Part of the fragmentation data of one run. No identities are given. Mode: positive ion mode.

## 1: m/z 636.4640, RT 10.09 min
101.0718 4
117.1200 5
142.1538 4
145.0624 4
175.0571 4
214.0294 5
232.0690 5
232.9899 5
283.0324 4
443.3376 4
471.3371 15
505.3599 4
578.4169 5
578.5063 100
579.5121 45
580.5268 7
634.4297 5
634.5654 4

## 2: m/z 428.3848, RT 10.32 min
107.0795 7
119.0828 6
121.1003 7
135.1158 24
147.1143 8
163.1093 8
165.0889 10
173.1359 6
174.1348 7
177.1552 9
201.1575 6
203.1748 8
219.1329 11
233.1963 6
256.2645 6
257.2201 14
295.1985 8
428.3849 100

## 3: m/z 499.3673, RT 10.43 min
133.0226 93
134.0224 3
179.0971 3
184.8882 3
191.0905 3
221.1988 3
224.0609 4
249.2281 3
259.1114 4
280.8004 4
281.0882 3
285.9779 3
335.2356 6
411.3105 7
412.3281 5
461.1819 3
482.3291 3
499.3672 100

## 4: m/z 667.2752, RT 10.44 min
133.0219 17
134.0275 3
152.0478 3
309.2628 3
311.1405 3
316.2856 2
328.7830 3
411.3185 8
411.4024 3
499.3675 100
500.3688 24
501.3711 6
513.3055 3
548.5156 4
600.3068 4
607.5472 3
610.5115 3
622.0361 5

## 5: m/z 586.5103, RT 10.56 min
83.0877 5
121.1006 5
164.9152 5
199.0319 5
252.2619 8
264.2643 5
268.2681 5
268.3372 5
270.2863 5
280.2949 7
298.3059 45
299.3183 6
548.5377 13
549.5497 5
566.5465 18
567.5391 12
584.5974 5
586.5128 100

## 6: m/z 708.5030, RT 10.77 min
383.1237 5
439.2033 18
495.2589 94
495.3253 6
496.2603 31
551.3265 100
551.6830 5
552.3229 46
553.3338 13
607.3890 69
608.3867 46
609.3901 15
663.4442 61
664.3989 5
664.4466 26
706.1310 7
706.5879 5
706.8120 7

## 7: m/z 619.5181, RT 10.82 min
125.9862 8
187.0229 6
267.9440 9
287.9526 8
329.9497 6
331.9541 15
393.9654 24
413.9695 8
415.9670 10
455.9234 7
455.9873 24
475.9879 6
476.0102 9
477.9864 38
540.0001 100
558.0035 7
558.0397 6
619.5170 16

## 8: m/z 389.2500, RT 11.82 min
121.1217 5
150.9272 6
160.0300 6
215.0840 5
251.0439 5
260.0368 6
271.1559 5
333.1538 6
387.2023 5
387.2361 31
387.2774 17
389.2502 100

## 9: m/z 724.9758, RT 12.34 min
562.0034 2
582.0165 12
602.0209 8
622.0170 2
637.9475 3
663.9481 3
681.9540 14
683.9534 20
684.9482 5
685.9552 10
701.9602 100
702.9617 16
703.9617 29
704.9689 4
711.9508 14
712.9803 2
713.9587 7
724.9776 5

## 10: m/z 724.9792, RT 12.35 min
214.9174 3
560.9901 4
582.0207 12
583.0247 5
602.0296 7
637.9396 8
663.9474 3
681.9573 8
683.9453 29
684.9622 5
685.9468 10
701.9601 100
702.9623 15
703.9595 38
704.9745 4
711.9592 17
713.9589 6
724.9846 3

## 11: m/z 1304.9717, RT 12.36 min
681.9589 3
683.9532 19
684.9595 3
685.9503 3
701.9606 100
702.9677 12
703.9601 37
704.9726 3
711.9547 10
1304.9741 17

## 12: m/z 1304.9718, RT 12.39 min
622.0323 3
681.9683 4
683.9521 15
684.9589 3
685.9468 8
701.9630 100
702.9615 13
703.9583 49
704.9668 7
705.9650 2
711.9623 14
712.9576 3
713.9550 5
1304.9672 18

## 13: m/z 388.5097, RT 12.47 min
113.9619 22
115.9591 100
131.9720 18
133.9688 98
151.9469 13
151.9811 94
226.8901 14
229.9221 18
232.9442 11
245.9335 11
246.9200 20
247.9331 31
268.9232 13
311.9503 12
331.9515 14
332.9350 14
337.8131 15
353.9602 13

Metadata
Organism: Mus musculus
Mass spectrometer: impact
Method: C18 RP-UHPLC, Bruker Maxis Impact, positive ESI
Extract: methanol-water (1:1)
Material: caecum tissue
Health: healthy
Dataset: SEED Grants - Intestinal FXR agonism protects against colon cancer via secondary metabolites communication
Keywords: SEED Grants, Mouse, GNPS, Metabolomics
Accession: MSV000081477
